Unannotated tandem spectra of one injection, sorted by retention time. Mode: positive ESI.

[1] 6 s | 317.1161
Ion m/z	59.063	88.110	98.974	154.932	196.990	214.953	256.963	257.969	258.251	274.975	275.926	282.168	282.213	282.256	298.945	298.970	299.215	317.114
relative abundance	2	2	6	2	2	4	59	2	3	4	3	2	3	3	3	2	2	100

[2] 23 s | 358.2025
Ion m/z	133.090	135.005	140.066	165.070	175.096	193.935	194.090	194.112	256.964	275.932	276.109	276.131	298.107	316.924	340.049	341.095	341.180	341.213
relative abundance	4	8	5	7	4	9	6	10	9	6	6	4	5	4	13	100	12	7

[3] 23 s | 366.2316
Ion m/z	88.113	104.993	135.001	186.993	204.057	268.997	279.096	284.018	284.153	284.968	284.982	299.009	349.146
relative abundance	100	2	5	3	2	6	3	3	2	4	3	4	2

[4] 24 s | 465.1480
Ion m/z	104.993	186.994	301.141	465.147
relative abundance	6	19	100	20

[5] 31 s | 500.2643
Ion m/z	88.113	105.071	121.063	147.064	267.124	281.097	369.163	387.179	500.266
relative abundance	5	20	14	3	12	3	2	100	73

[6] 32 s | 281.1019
Ion m/z	98.977	100.971	119.050	121.028	122.033	123.031	127.085	135.081	149.023	150.027	151.028	205.078	206.088	207.091
relative abundance	3	2	5	5	6	5	2	4	55	79	100	6	7	17

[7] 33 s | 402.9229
Ion m/z	119.047	121.069	236.930	238.913	280.929	280.970	283.119	296.900	298.862	298.921	342.964	343.153	387.181	387.211
relative abundance	4	12	19	11	44	19	31	13	19	19	23	7	100	24

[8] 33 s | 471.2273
Ion m/z	59.064	85.077	102.129	301.136	306.946	351.108	410.178	410.892	411.157	411.174	411.201	426.867	471.229
relative abundance	20	2	1	2	2	3	6	1	12	4	1	1	100

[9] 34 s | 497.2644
Ion m/z	111.092	377.132	437.194	497.265
relative abundance	100	3	16	53

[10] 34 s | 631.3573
Ion m/z	217.107	217.159	217.173	245.135	245.185	387.189	405.207	409.157	409.173	509.083	611.116	613.098	631.354
relative abundance	12	5	3	2	100	6	3	4	15	3	6	5	43

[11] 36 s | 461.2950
Ion m/z	74.099	119.086	120.089	135.080	136.084	281.140	282.145	295.122	398.209	415.217	416.215
relative abundance	4	42	22	13	7	5	7	2	2	11	100

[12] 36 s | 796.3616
Ion m/z	409.162	410.165
relative abundance	97	100

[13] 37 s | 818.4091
Ion m/z	119.085	135.080	281.140	387.181	404.209	415.212	432.237	818.409
relative abundance	9	2	5	27	18	100	70	56

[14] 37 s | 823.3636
Ion m/z	409.162	437.194	823.366
relative abundance	27	100	43

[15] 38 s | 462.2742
Ion m/z	83.053	119.086	120.091	121.092	134.070	135.082	136.084	137.090	282.146	283.141	296.116	341.013	399.211	416.220	417.216	445.113	462.276
relative abundance	1	15	10	2	1	5	3	2	1	4	1	2	1	6	40	1	100

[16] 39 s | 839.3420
Ion m/z	425.135	453.166	777.085	839.333
relative abundance	29	100	2	17

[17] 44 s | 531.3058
Ion m/z	58.069	59.065	115.126	116.147	117.103	117.136	304.969	351.130	369.151	411.179	468.926	471.069	471.140	471.178	471.212	471.251	513.210	531.308
relative abundance	4	2	4	2	32	3	2	11	3	1	2	5	11	2	10	2	1	100

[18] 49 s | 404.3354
Ion m/z	105.071	121.066	129.054	147.064	151.094	191.176	267.120	369.174	385.952	387.179	404.336
relative abundance	24	18	3	4	3	3	14	4	2	100	42

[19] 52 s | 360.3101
Ion m/z	105.034	163.074	191.178	214.956	240.990	258.962	275.012	297.245	299.960	300.031	301.143	302.137	302.152	325.236	343.094	343.111	343.155	360.311
relative abundance	10	64	6	7	2	2	2	2	3	2	33	2	7	4	2	3	15	100

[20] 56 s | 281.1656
Ion m/z	98.977	121.029	122.032	123.033	123.039	149.023	150.026	151.028	205.083	206.089	207.091	221.044	281.163
relative abundance	3	3	6	2	3	73	94	100	5	10	27	2	29

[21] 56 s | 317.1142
Ion m/z	88.109	89.125	98.974	112.084	214.953	216.948	250.196	256.886	256.959	256.973	257.194	257.978	298.961	300.223	317.116
relative abundance	2	2	3	1	3	3	1	1	20	12	9	3	2	3	100

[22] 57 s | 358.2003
Ion m/z	98.976	149.026	152.061	165.065	177.125	214.948	214.969	229.041	247.039	256.964	256.993	297.994	299.165	313.138	341.092	341.266	358.204
relative abundance	4	4	3	2	3	2	2	4	2	65	2	2	3	5	100	2	24

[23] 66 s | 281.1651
Ion m/z	98.979	121.030	122.031	123.033	149.024	150.027	151.027	205.081	206.089	207.095	236.936	263.228	281.164
relative abundance	4	5	5	4	54	66	100	3	3	20	2	7	32

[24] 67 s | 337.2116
Ion m/z	59.062	214.956	216.954	276.983	279.090	279.107	337.213
relative abundance	100	5	4	3	7	2	73

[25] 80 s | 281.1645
Ion m/z	121.029	122.031	123.031	149.023	150.027	151.029	205.082	206.089	207.092	281.165
relative abundance	2	2	4	63	88	100	3	6	20	35

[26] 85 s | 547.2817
Ion m/z	59.063	105.071	119.085	133.086	177.114	269.213	291.231	292.234	403.236	404.238	408.192	529.366	529.386	530.272	530.378	545.543	547.280
relative abundance	10	1	1	1	1	1	1	1	1	1	1	1	1	4	10	1	100

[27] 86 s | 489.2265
Ion m/z	105.069	119.047	163.078	211.096	249.110	249.120	293.109	301.135	346.946	369.163	369.179	383.137	384.888	392.341	409.369	428.824	429.025	489.227
relative abundance	25	6	2	3	3	2	3	3	1	6	6	2	2	4	2	2	1	100

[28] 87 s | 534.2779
Ion m/z	105.070	111.044	119.050	208.003	229.083	249.113	265.112	293.096	369.174	383.165	413.838	414.954	447.270	473.874	489.231	515.899	517.320	534.285
relative abundance	9	2	2	1	1	10	1	3	13	2	1	1	3	2	39	1	7	100

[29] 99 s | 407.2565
Ion m/z	129.054	129.104	155.008	224.065	224.075	242.952	253.265	282.046	286.954	301.139	304.933	328.945	344.890	346.968	349.069	362.957	389.328	390.111
relative abundance	9	20	100	18	16	11	14	21	24	97	12	13	10	29	13	13	10	17

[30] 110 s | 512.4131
Ion m/z	124.998	133.087	177.110	184.073	185.076	186.078	327.202	327.292	494.352	495.236	495.386	495.406	510.737	510.791
relative abundance	4	5	3	100	49	33	21	7	14	3	5	4	3	2

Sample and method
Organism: Mus musculus
Material: lipid standards
Strain: C57BL/6
Run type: standard
Study: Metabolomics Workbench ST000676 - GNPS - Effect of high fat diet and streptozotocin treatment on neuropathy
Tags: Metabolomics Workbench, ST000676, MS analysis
